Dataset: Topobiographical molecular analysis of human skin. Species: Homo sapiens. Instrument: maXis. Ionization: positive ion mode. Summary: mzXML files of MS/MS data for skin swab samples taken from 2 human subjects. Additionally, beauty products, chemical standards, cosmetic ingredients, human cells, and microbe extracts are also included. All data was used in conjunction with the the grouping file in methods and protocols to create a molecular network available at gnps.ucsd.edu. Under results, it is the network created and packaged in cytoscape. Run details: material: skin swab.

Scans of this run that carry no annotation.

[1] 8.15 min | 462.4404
mz,intensity
109.103,8
133.085,24
149.130,8
173.074,8
177.111,13
180.133,8
195.121,40
312.306,9
383.345,8
398.353,8
445.389,100
446.395,28
447.399,16
458.849,9

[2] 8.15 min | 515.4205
mz,intensity
177.091,100
213.109,27
231.127,58
242.148,28
281.246,27
331.242,27
333.203,27
341.299,36
342.760,29
477.379,31
495.664,31
497.386,35
512.401,28
513.374,32

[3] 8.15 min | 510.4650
mz,intensity
133.087,8
144.109,8
177.111,14
195.119,11
283.175,25
283.261,10
299.298,9
406.356,8
453.409,8
493.409,100
494.414,25
495.411,17
507.367,14
508.411,8

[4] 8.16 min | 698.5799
mz,intensity
133.086,6
175.136,6
177.112,6
221.139,6
311.295,100
312.298,29
603.441,12
604.446,7
617.322,8
681.519,17
682.518,10
694.990,6
695.448,7
696.990,10

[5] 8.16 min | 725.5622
mz,intensity
117.087,51
133.086,48
177.112,47
215.127,51
365.136,100
531.362,41
642.510,79
643.503,57
695.515,46
722.320,90
722.503,51
723.002,38
723.323,39
723.470,61

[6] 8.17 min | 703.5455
mz,intensity
124.082,44
133.087,100
177.111,86
312.296,65
365.131,42
603.445,58
604.445,42
683.499,38
694.995,55
695.496,68
700.550,66
700.962,36
701.461,88
701.543,42

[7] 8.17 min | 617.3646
mz,intensity
142.938,100
221.078,38
265.100,32
327.201,35
405.300,58
449.324,33
497.380,94
513.377,41
537.370,32
537.435,71
538.465,92
539.467,50
572.919,29
615.448,34

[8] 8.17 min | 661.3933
mz,intensity
142.939,15
177.111,12
237.070,13
239.086,14
265.099,17
493.347,12
541.408,62
542.409,30
543.407,10
557.413,10
582.403,9
616.445,15
653.449,10
659.473,100

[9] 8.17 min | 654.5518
mz,intensity
133.086,4
311.295,100
312.296,32
313.296,4
337.103,4
515.388,8
575.388,14
576.395,7
616.445,4
635.521,6
637.489,26
638.489,9
651.446,7
652.446,10

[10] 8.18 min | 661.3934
mz,intensity
133.086,26
142.938,14
177.114,14
221.140,16
341.340,13
541.408,48
542.411,20
557.403,13
616.446,15
650.969,39
651.471,35
651.970,20
653.446,21
659.479,100

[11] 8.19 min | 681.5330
mz,intensity
102.069,18
117.091,17
133.085,61
177.113,31
365.137,29
559.416,32
598.486,25
599.491,14
603.443,100
604.447,31
672.982,23
673.479,15
678.331,21
679.333,26

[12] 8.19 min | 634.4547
mz,intensity
343.333,4
537.435,30
538.439,7
554.463,100
555.466,25
556.470,7
559.418,21

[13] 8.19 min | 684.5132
mz,intensity
133.086,15
177.113,5
227.129,8
483.366,11
559.418,16
560.416,10
603.443,87
604.448,30
605.453,9
673.486,6
681.494,100
681.996,59
682.498,28
682.998,18

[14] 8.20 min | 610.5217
mz,intensity
159.115,5
283.267,4
311.294,100
312.297,31
313.304,4
444.382,4
479.253,4
531.363,13
564.411,6
572.413,9
572.920,6
593.463,32
594.469,13
608.413,4

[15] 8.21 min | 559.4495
mz,intensity
192.178,22
227.127,41
251.137,24
267.160,24
315.180,39
355.286,73
356.284,48
455.336,100
456.341,61
523.396,32
525.374,44
526.387,26
539.430,22
557.381,28

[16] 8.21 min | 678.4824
mz,intensity
133.086,4
299.295,4
581.461,19
582.474,7
583.493,3
598.489,100
599.491,32
600.493,7
603.443,32
673.982,3
675.307,3

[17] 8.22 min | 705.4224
mz,intensity
142.941,7
195.059,5
239.086,11
265.101,10
283.110,6
287.147,6
405.297,7
585.435,100
586.438,35
587.439,7
603.442,5
604.449,10
605.448,9
625.489,5

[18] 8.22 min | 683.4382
mz,intensity
397.220,4
415.234,4
559.417,8
560.424,3
599.493,5
600.491,3
603.445,100
604.446,38
605.450,10
653.463,4

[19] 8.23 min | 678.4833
mz,intensity
581.461,14
582.474,3
598.489,100
599.493,33
600.494,4
603.443,27

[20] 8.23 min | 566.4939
mz,intensity
123.126,6
133.084,8
197.048,6
199.167,6
258.183,6
283.170,8
311.295,100
312.299,43
467.371,6
520.834,6
528.402,6
549.434,23
550.439,17
551.444,6

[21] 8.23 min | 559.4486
mz,intensity
143.086,33
177.110,33
206.132,36
221.132,36
229.145,46
287.108,35
483.353,36
500.347,78
500.847,35
501.846,35
508.863,100
510.864,58
511.336,55
557.412,52

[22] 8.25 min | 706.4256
mz,intensity
142.940,8
195.061,9
239.085,7
283.110,8
309.130,5
361.269,7
406.299,5
581.401,5
585.435,100
586.436,35
587.436,7
605.448,5
625.429,5
625.490,6

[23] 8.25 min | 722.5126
mz,intensity
227.121,4
227.200,10
228.205,5
365.133,4
469.251,6
598.498,4
625.485,10
626.516,9
627.521,8
642.514,100
643.519,41
644.521,9
647.470,16
716.465,4

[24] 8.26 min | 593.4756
mz,intensity
133.086,66
134.088,13
177.112,37
221.143,15
377.217,11
459.288,13
552.875,11
553.375,10
584.927,100
585.429,63
585.938,39
587.404,24
587.910,23
591.421,11

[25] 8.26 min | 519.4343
mz,intensity
115.113,20
117.091,13
173.154,22
231.193,9
233.176,13
269.719,27
298.744,13
301.224,9
311.295,24
510.893,100
511.395,78
511.894,21
513.374,36
513.872,19

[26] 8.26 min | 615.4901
mz,intensity
133.086,99
155.102,25
177.116,34
221.133,21
333.191,20
399.317,20
537.438,55
606.942,100
607.447,79
608.450,28
609.422,31
612.499,32
613.445,21
613.904,31

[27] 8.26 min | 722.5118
mz,intensity
117.093,3
133.087,3
227.200,13
228.200,7
365.138,4
625.487,12
626.513,8
627.525,6
642.513,100
643.517,39
644.515,10
645.526,4
647.468,17
719.477,4

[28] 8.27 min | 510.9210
mz,intensity
117.093,25
173.153,100
185.134,27
231.196,34
233.175,30
243.174,30
269.723,39
291.213,30
327.759,28
347.280,40
462.355,72
463.357,32
464.827,39
509.397,33

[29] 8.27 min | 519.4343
mz,intensity
115.111,21
117.092,10
173.154,47
175.131,10
214.154,15
231.195,11
269.720,13
298.741,15
510.892,100
511.394,60
511.894,30
512.393,10
513.370,34
513.872,18

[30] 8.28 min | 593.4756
mz,intensity
102.066,15
124.082,14
133.085,57
177.110,21
221.136,16
317.699,15
427.303,12
584.931,100
585.429,73
585.932,22
587.406,25
587.911,17
591.433,13
591.879,12

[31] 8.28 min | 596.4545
mz,intensity
133.087,26
177.113,9
375.190,9
458.797,8
550.406,8
584.930,38
585.431,23
585.931,16
587.407,8
587.903,8
593.443,89
593.945,100
594.447,50
594.948,19

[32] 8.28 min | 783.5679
mz,intensity
133.085,5
227.201,6
686.540,100
687.544,50
688.547,11
691.497,75
692.493,7
707.466,4

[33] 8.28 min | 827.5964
mz,intensity
133.087,4
730.567,100
731.570,51
732.574,16
735.522,98
736.528,6

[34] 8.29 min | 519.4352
mz,intensity
115.111,21
117.091,14
173.153,46
231.195,15
233.176,12
269.719,18
272.197,8
298.739,12
327.761,10
510.892,100
511.393,67
511.897,19
513.369,46
513.871,24

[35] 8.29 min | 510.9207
mz,intensity
115.110,42
117.091,26
173.152,100
175.132,18
231.195,29
233.175,28
269.719,23
298.738,25
347.275,14
405.323,15
462.354,32
464.833,29
465.335,14
508.370,22

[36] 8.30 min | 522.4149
mz,intensity
115.111,30
173.154,50
231.195,35
243.176,23
272.198,24
510.893,100
511.395,88
511.895,26
513.370,79
513.873,54
514.372,25
519.405,55
519.908,63
520.409,20

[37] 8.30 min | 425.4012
mz,intensity
95.086,35
109.100,51
135.119,34
177.162,41
205.195,100
217.195,67
243.211,35
245.223,65
269.226,35
271.241,63
329.284,56
330.288,33
385.287,36
407.367,43

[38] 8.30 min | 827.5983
mz,intensity
133.086,4
227.202,3
730.567,100
731.572,44
732.572,11
735.523,83
736.534,5

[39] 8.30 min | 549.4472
mz,intensity
133.086,20
177.110,8
227.128,17
245.140,14
341.307,9
341.344,7
415.265,8
511.398,9
540.903,100
541.403,61
541.903,24
542.408,12
543.378,16
543.884,11

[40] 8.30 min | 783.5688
mz,intensity
686.541,83
687.543,32
688.546,6
691.496,100
692.500,7

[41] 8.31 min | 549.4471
mz,intensity
133.086,22
177.111,29
227.128,13
245.140,10
406.250,7
414.761,9
511.399,14
512.400,9
540.902,100
541.405,71
541.907,20
542.411,7
543.384,19
543.878,17

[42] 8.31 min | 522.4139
mz,intensity
115.111,34
173.154,61
214.155,33
231.195,34
272.197,29
510.892,84
511.393,100
511.896,51
513.371,89
513.871,58
514.375,27
519.405,45
519.907,60
520.410,29

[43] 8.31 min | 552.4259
mz,intensity
133.086,11
134.087,5
177.112,6
414.762,6
506.879,5
540.900,49
541.403,39
541.908,22
542.410,5
543.379,24
549.417,77
549.919,100
550.421,45
550.918,10

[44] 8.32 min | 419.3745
mz,intensity
107.085,8
109.102,8
123.118,8
129.070,9
142.076,11
157.101,10
159.118,8
189.127,8
193.192,10
355.337,13
365.322,75
366.319,18
383.330,100
384.332,26

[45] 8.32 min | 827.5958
mz,intensity
117.090,3
730.566,96
731.571,41
732.575,15
735.523,100
736.528,11
810.518,5
825.386,3

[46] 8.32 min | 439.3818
mz,intensity
113.080,77
135.085,85
143.086,85
147.117,85
180.849,85
181.100,96
189.173,85
205.165,100
215.134,88
246.146,85
274.169,96
296.303,85
356.267,100
390.774,81

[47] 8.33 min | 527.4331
mz,intensity
133.086,13
177.114,8
221.138,8
511.399,11
518.889,100
519.390,74
519.891,17
520.392,6
521.365,25
521.869,14
524.363,32
524.861,26
525.289,6
525.364,17

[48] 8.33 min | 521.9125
mz,intensity
115.112,20
173.153,51
214.154,20
233.174,17
243.180,17
298.740,19
510.892,100
511.394,78
511.896,32
513.370,53
513.871,43
519.404,78
519.906,65
520.410,24

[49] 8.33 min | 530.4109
mz,intensity
133.086,12
392.751,6
393.244,6
518.889,59
519.391,44
519.894,14
520.398,8
521.366,23
521.868,26
522.366,11
527.403,80
527.904,100
528.404,28
528.907,9

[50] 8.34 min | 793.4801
mz,intensity
283.111,17
353.154,10
493.342,10
629.460,11
673.487,100
674.489,63
675.490,14
676.487,10
689.474,10
691.504,21
692.501,33
693.503,29
714.538,11
791.585,14

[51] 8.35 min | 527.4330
mz,intensity
133.085,10
339.288,5
392.751,5
493.387,9
518.889,100
519.390,48
519.891,12
520.388,6
521.365,18
521.870,15
522.371,4
524.363,10
524.862,10
525.364,7

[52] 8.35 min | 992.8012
mz,intensity
129.053,32
133.088,54
136.110,31
193.163,28
217.262,30
227.142,36
227.201,28
254.155,28
397.387,51
723.437,34
867.615,46
975.709,100
976.717,31
989.210,47

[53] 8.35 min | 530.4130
mz,intensity
155.106,10
177.109,12
229.145,20
339.289,15
494.385,11
518.887,66
519.391,62
519.888,25
520.390,19
521.370,33
521.872,19
527.405,56
527.904,100
528.410,12

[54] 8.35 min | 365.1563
mz,intensity
93.032,80
109.105,76
118.092,76
141.169,80
230.154,88
243.104,72
334.009,100

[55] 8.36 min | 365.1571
mz,intensity
95.089,49
139.107,47
142.168,44
159.128,63
164.081,49
221.189,44
243.097,100
244.101,40
314.108,47
321.056,51
345.283,49
348.319,51

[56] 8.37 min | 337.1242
mz,intensity
134.098,76
225.152,95
266.193,86
291.236,100
335.123,67
335.222,76

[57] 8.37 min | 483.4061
mz,intensity
133.085,9
210.118,11
253.289,13
340.209,11
351.195,20
362.111,8
466.354,14
474.862,92
475.363,75
475.867,15
477.341,100
477.842,39
478.346,14
481.258,10

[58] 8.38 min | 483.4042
mz,intensity
133.086,6
254.144,8
340.210,8
340.719,10
348.722,12
351.200,9
466.350,11
474.863,100
475.364,59
475.869,17
476.367,8
477.342,45
477.844,28
481.259,7

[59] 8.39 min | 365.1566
mz,intensity
151.093,89
166.081,70
183.104,74
223.106,100
243.102,70
245.062,85
291.276,74
332.673,78

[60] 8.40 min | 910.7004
mz,intensity
153.084,30
163.107,29
193.122,32
218.104,29
255.231,32
265.175,33
275.092,29
285.245,30
455.248,30
726.188,30
906.694,100
907.594,36
907.700,80
908.919,39

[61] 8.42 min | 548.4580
mz,intensity
115.110,28
117.092,31
173.151,17
175.129,22
201.114,26
233.174,18
269.722,20
298.741,24
327.756,19
367.336,18
539.913,100
540.411,95
540.917,23
542.391,33

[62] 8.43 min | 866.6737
mz,intensity
99.085,15
135.089,15
149.096,16
173.158,15
179.073,16
413.266,34
477.355,37
479.369,20
862.673,100
863.572,20
863.620,26
863.666,53
864.586,28
864.664,25

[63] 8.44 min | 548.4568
mz,intensity
115.111,11
117.090,13
173.154,24
231.194,16
233.173,10
269.718,9
327.757,13
539.913,100
540.415,46
540.919,19
541.417,9
542.389,20
542.894,13
543.399,12

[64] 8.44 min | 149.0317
mz,intensity
121.028,100
122.028,30
147.117,28

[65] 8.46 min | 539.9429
mz,intensity
115.111,43
173.153,100
175.131,20
231.196,58
232.201,23
233.173,36
243.176,30
261.204,26
269.721,43
272.197,19
289.235,22
298.740,21
327.762,17
385.802,18

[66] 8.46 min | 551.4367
mz,intensity
115.112,15
173.153,32
231.195,16
289.236,12
405.321,12
539.913,54
540.415,85
540.915,28
542.392,40
542.889,47
548.427,53
548.929,100
549.430,34
549.935,16

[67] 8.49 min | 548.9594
mz,intensity
115.111,17
117.091,13
173.154,36
231.195,14
233.175,10
269.719,17
298.740,13
299.241,8
539.913,100
540.414,63
540.916,25
542.391,34
542.893,21
543.393,9

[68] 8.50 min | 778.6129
mz,intensity
227.200,51
270.187,35
270.221,37
351.200,35
481.370,35
539.326,37
743.569,42
757.579,45
774.599,48
775.553,100
775.620,37
776.062,46
776.557,85
776.638,55

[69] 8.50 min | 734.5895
mz,intensity
155.108,43
213.109,42
309.279,43
373.262,47
377.221,43
548.329,75
549.324,50
577.326,60
593.321,48
730.590,67
731.522,87
731.599,100
732.023,58
732.464,48

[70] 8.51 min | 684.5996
mz,intensity
133.086,17
177.109,7
197.226,7
221.137,17
265.160,8
309.187,13
341.339,16
383.204,8
385.364,11
415.250,13
623.507,16
667.536,100
668.538,33
669.544,14

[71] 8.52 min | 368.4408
mz,intensity
95.085,15
101.060,13
107.083,13
109.105,15
159.110,14
240.197,12
241.202,12
247.061,12
257.117,12
298.219,12
325.374,15
366.140,100

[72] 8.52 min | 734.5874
mz,intensity
249.115,43
265.140,47
377.233,39
436.235,42
505.320,56
520.338,43
548.336,47
577.329,80
593.336,100
689.460,72
730.594,98
731.483,43
731.547,37
732.473,37

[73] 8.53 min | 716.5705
mz,intensity
135.117,26
177.088,42
227.127,14
255.159,66
283.264,21
337.101,15
425.253,73
426.255,18
443.263,100
483.366,47
511.401,50
512.404,17
681.496,59
682.498,33

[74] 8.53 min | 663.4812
mz,intensity
167.103,68
227.142,64
227.200,49
229.208,43
277.723,43
283.732,43
341.335,49
455.363,51
483.393,51
625.461,86
625.504,48
660.507,43
661.460,100
661.948,44

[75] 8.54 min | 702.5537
mz,intensity
213.113,52
227.128,53
365.135,22
383.204,100
384.207,20
401.217,70
402.218,28
425.253,17
443.263,13
497.385,59
511.403,31
667.479,57
668.481,23
700.514,17

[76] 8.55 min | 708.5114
mz,intensity
109.101,20
133.082,20
139.032,25
213.116,20
307.742,20
309.283,30
340.780,22
365.137,100
366.139,21
437.266,23
669.484,22
705.466,31
705.514,30
706.383,21

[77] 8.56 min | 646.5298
mz,intensity
129.092,69
133.090,61
186.122,67
199.169,67
269.175,83
326.232,64
337.099,92
354.233,67
377.808,72
487.317,75
605.693,64
615.721,64
630.891,64
643.550,100

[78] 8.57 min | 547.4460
mz,intensity
115.110,12
117.091,22
173.155,28
174.155,15
231.194,12
311.291,16
327.764,14
539.914,100
540.416,64
540.921,33
542.398,17
542.893,18
544.398,15
545.385,32

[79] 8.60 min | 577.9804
mz,intensity
115.110,58
117.088,35
269.720,33
375.249,38
439.217,53
440.222,28
557.394,31
558.398,52
568.929,100
569.437,70
569.931,50
570.437,31
571.914,35
575.420,39

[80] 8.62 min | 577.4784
mz,intensity
117.092,21
173.152,32
231.199,14
233.176,14
269.719,19
298.741,15
327.754,25
371.240,13
568.933,100
569.436,70
569.940,38
571.410,26
575.399,15
575.501,13

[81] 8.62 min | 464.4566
mz,intensity
133.086,6
139.077,6
141.162,4
151.092,4
177.114,9
195.122,36
246.155,4
297.318,5
341.340,6
421.355,6
447.404,100
448.408,54
449.407,9
462.283,4

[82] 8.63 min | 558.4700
mz,intensity
115.112,100
117.090,46
124.084,46
175.134,96
220.078,50
240.150,50
243.155,54
312.198,48
321.316,52
360.233,61
413.412,48
499.276,50
525.404,48
555.403,76

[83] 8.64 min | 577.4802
mz,intensity
115.112,16
117.090,18
173.154,35
231.198,13
269.719,22
298.739,18
327.760,7
568.935,100
569.435,65
569.938,24
570.431,9
571.412,31
571.914,16
575.392,7

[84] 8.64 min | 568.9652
mz,intensity
115.111,54
117.090,58
173.153,100
174.156,22
231.193,27
232.197,32
233.175,40
241.200,21
269.720,43
270.222,31
272.197,30
298.741,47
365.286,21
385.800,27

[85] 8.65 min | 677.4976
mz,intensity
137.093,19
174.082,15
181.082,24
337.104,58
356.209,16
365.133,100
373.228,23
484.866,14
661.457,15
674.414,22
674.505,15
674.918,22
674.989,15
675.443,37

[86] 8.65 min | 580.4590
mz,intensity
115.111,18
117.091,12
173.153,34
231.194,17
298.742,11
568.934,36
569.435,42
569.936,15
571.413,24
571.912,14
577.447,79
577.950,100
578.450,55
578.953,15

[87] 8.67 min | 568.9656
mz,intensity
115.111,66
117.091,30
173.154,100
175.132,19
231.196,58
233.175,38
241.201,20
243.175,19
269.718,64
272.196,21
289.238,25
298.740,46
327.761,28
356.783,22

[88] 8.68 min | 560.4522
mz,intensity
115.074,12
115.112,21
117.090,37
173.154,100
175.132,47
203.164,13
231.197,30
233.175,24
291.217,16
407.298,18
465.340,11
466.344,12
541.396,11
558.428,15

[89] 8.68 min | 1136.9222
mz,intensity
101.090,62
115.111,87
117.088,77
123.104,54
157.121,62
169.067,56
173.154,97
175.135,67
231.188,100
255.235,74
289.241,62
492.266,56
527.388,59
582.396,56

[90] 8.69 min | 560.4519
mz,intensity
115.113,27
117.091,30
173.153,100
174.155,14
175.132,65
203.162,18
231.195,36
233.174,38
234.178,20
291.218,46
349.257,22
407.298,14
408.302,17
558.431,13

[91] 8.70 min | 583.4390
mz,intensity
115.111,5
173.152,10
214.154,8
231.195,4
243.175,6
272.194,5
571.410,9
571.912,11
572.416,6
579.927,54
580.427,100
580.929,58
581.430,15
581.926,7
